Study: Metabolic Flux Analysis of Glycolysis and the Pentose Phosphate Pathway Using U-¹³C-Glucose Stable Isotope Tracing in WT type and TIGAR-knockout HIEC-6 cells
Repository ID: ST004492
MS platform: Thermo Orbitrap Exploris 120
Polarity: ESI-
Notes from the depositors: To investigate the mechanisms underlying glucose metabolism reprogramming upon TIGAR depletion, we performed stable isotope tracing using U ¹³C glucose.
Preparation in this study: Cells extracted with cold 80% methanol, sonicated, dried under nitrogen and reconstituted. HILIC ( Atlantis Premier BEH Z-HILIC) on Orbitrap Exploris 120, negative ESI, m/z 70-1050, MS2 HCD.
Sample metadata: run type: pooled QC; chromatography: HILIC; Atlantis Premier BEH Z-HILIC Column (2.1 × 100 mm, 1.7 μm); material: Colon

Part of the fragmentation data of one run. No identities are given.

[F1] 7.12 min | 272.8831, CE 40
strong (>30%): 116.929
medium (5-30%): 202.079 203.087 272.884
weak (<5%): 201.071

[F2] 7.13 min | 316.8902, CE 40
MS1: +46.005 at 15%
strong (>30%): 116.929 201.072 202.079 203.087
medium (5-30%): 59.014 117.929 118.928 176.895 194.906 229.161

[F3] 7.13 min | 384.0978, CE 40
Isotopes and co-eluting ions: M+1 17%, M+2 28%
strong (>30%): 201.072 202.079 203.087 237.992
medium (5-30%): 95.919 119.906 145.098 191.987 209.997 256.004
weak (<5%): 93.902

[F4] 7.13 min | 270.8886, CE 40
strong (>30%): 114.934 201.071 202.079 203.087
medium (5-30%): 270.888
weak (<5%): 245.134

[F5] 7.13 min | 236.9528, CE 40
strong (>30%): 59.014 116.929
medium (5-30%): 202.079 203.087
weak (<5%): 162.916 201.071

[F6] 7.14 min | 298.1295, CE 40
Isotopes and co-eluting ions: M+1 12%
strong (>30%): 201.072 202.079 203.087
medium (5-30%): 95.918 119.906 237.993 256.001 298.130
weak (<5%): 151.078 191.988 207.102

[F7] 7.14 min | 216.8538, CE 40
strong (>30%): 59.014 116.929 199.851 202.079 203.087 216.854
medium (5-30%): 174.994 201.072

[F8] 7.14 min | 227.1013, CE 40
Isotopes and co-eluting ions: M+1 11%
strong (>30%): 145.098
medium (5-30%): 201.072 202.079 203.087

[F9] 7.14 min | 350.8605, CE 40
strong (>30%): 116.929 201.072 202.079 203.087

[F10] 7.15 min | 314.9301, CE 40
strong (>30%): 116.929 201.071 202.079 203.087
medium (5-30%): 194.906
weak (<5%): 238.877 314.932

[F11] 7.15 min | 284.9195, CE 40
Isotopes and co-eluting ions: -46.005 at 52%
strong (>30%): 116.929 202.079 203.087
medium (5-30%): 201.072

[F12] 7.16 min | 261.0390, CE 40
strong (>30%): 201.072 202.079 203.087
medium (5-30%): 59.014
weak (<5%): 120.860

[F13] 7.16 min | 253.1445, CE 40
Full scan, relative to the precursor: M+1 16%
strong (>30%): 201.072 202.079 203.087
medium (5-30%): 209.155

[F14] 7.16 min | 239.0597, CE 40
strong (>30%): 59.014 116.929 194.905 201.071 202.079 203.087 223.028
medium (5-30%): 74.991 91.022 115.921 117.929 118.926 142.925 160.893
weak (<5%): 89.083 220.903

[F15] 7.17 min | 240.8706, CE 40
strong (>30%): 201.071 202.079 203.087 240.871
medium (5-30%): 59.014 162.893 225.026
weak (<5%): 203.052

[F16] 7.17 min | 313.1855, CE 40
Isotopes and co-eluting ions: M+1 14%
strong (>30%): 145.098 201.071 202.079 203.087
medium (5-30%): 313.185
weak (<5%): 114.934

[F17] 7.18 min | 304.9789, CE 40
strong (>30%): 162.916 201.071 202.079 203.087 304.978
medium (5-30%): 85.030 100.934 177.904 178.911 179.918 200.932 201.939 218.942
weak (<5%): 59.014 99.926 194.906

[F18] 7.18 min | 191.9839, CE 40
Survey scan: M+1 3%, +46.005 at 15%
strong (>30%): 59.014
medium (5-30%): 96.967 132.972 174.901 176.960

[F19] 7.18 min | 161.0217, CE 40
strong (>30%): 116.928 161.022
medium (5-30%): 60.087 66.010 93.022 118.016 118.926 142.925 145.027

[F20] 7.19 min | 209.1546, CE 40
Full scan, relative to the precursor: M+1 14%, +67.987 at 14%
strong (>30%): 201.071 202.079 203.087
medium (5-30%): 209.155

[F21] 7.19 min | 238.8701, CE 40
strong (>30%): 59.014 116.929 201.071 202.079 203.087 223.028 238.871
medium (5-30%): 74.991 91.022 115.921 117.929 118.926 142.925 160.893 194.906
weak (<5%): 118.917

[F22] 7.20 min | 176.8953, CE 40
strong (>30%): 76.970 176.895
medium (5-30%): 53.373 88.678 94.981 159.360

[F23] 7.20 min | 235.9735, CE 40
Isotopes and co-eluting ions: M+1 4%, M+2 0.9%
strong (>30%): 59.014 116.929 117.929 201.071 202.079 203.087
medium (5-30%): 60.017 194.906

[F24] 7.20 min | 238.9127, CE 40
strong (>30%): 59.014 116.929 201.072 202.079 203.087 223.029
medium (5-30%): 91.022 115.921 117.929 118.926 142.925 160.894 194.907 238.914
weak (<5%): 176.896

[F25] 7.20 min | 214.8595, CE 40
strong (>30%): 201.072 202.079 203.087
medium (5-30%): 78.959 114.935 116.929 197.857 214.860

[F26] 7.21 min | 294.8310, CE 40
strong (>30%): 201.071 202.079 203.087
medium (5-30%): 116.929 176.896 259.819 276.822 294.830

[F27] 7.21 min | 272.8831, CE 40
strong (>30%): 116.929
medium (5-30%): 202.079 203.087 272.884
weak (<5%): 201.072

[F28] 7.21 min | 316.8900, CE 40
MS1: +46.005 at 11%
strong (>30%): 116.929 201.072 202.079 203.087
medium (5-30%): 59.014 176.895 194.906 229.161

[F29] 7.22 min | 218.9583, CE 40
strong (>30%): 162.916 201.072 202.079 203.087
medium (5-30%): 59.014 100.934 115.955 116.929 144.905 159.945 174.969 177.903 178.911 200.932 201.851
weak (<5%): 118.927

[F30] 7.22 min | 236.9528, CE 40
strong (>30%): 59.014 116.929
medium (5-30%): 201.072 202.079 203.087
weak (<5%): 162.916

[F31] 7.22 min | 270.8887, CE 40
strong (>30%): 114.934 201.071 202.079 203.087
medium (5-30%): 270.889

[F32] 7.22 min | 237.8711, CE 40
strong (>30%): 59.014 116.929 117.929 201.071 202.079 203.087 237.871
medium (5-30%): 60.017 61.018 159.895 163.916 194.905

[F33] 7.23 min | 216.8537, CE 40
strong (>30%): 116.929 199.851 202.079 203.087 216.854
medium (5-30%): 59.014 174.992 201.072
weak (<5%): 99.926

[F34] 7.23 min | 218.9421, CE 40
strong (>30%): 162.916 201.072 202.079 203.087
medium (5-30%): 59.014 100.934 115.955 116.929 118.927 144.906 159.946 174.969 177.904 178.911 200.932 201.850 218.942
weak (<5%): 194.911

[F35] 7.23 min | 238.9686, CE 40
strong (>30%): 59.014 116.929 201.071 202.079 203.087 223.029
medium (5-30%): 74.991 91.022 115.921 117.929 118.926 142.925 149.010 160.894 194.907
weak (<5%): 99.926 135.966

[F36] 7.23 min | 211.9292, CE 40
strong (>30%): 201.072 202.079 203.087
medium (5-30%): 59.014 63.963 64.971 108.926 141.002 152.917 167.928 169.909 185.940 187.919
weak (<5%): 148.113

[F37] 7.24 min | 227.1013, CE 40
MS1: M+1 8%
strong (>30%): 145.098 202.079 203.087
medium (5-30%): 201.071

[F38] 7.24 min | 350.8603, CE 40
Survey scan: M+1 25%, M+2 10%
strong (>30%): 116.929 201.071 202.079 203.087
medium (5-30%): 332.850
weak (<5%): 202.977

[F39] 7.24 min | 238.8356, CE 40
strong (>30%): 59.014 116.929 201.071 202.079 203.087 223.029
medium (5-30%): 91.022 115.921 117.929 118.926 160.893 194.906 238.836
weak (<5%): 74.991

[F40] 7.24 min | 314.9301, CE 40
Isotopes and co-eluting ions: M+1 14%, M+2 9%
strong (>30%): 116.929 201.072 202.079 203.087
medium (5-30%): 194.906 314.929
weak (<5%): 114.935 222.885 238.879
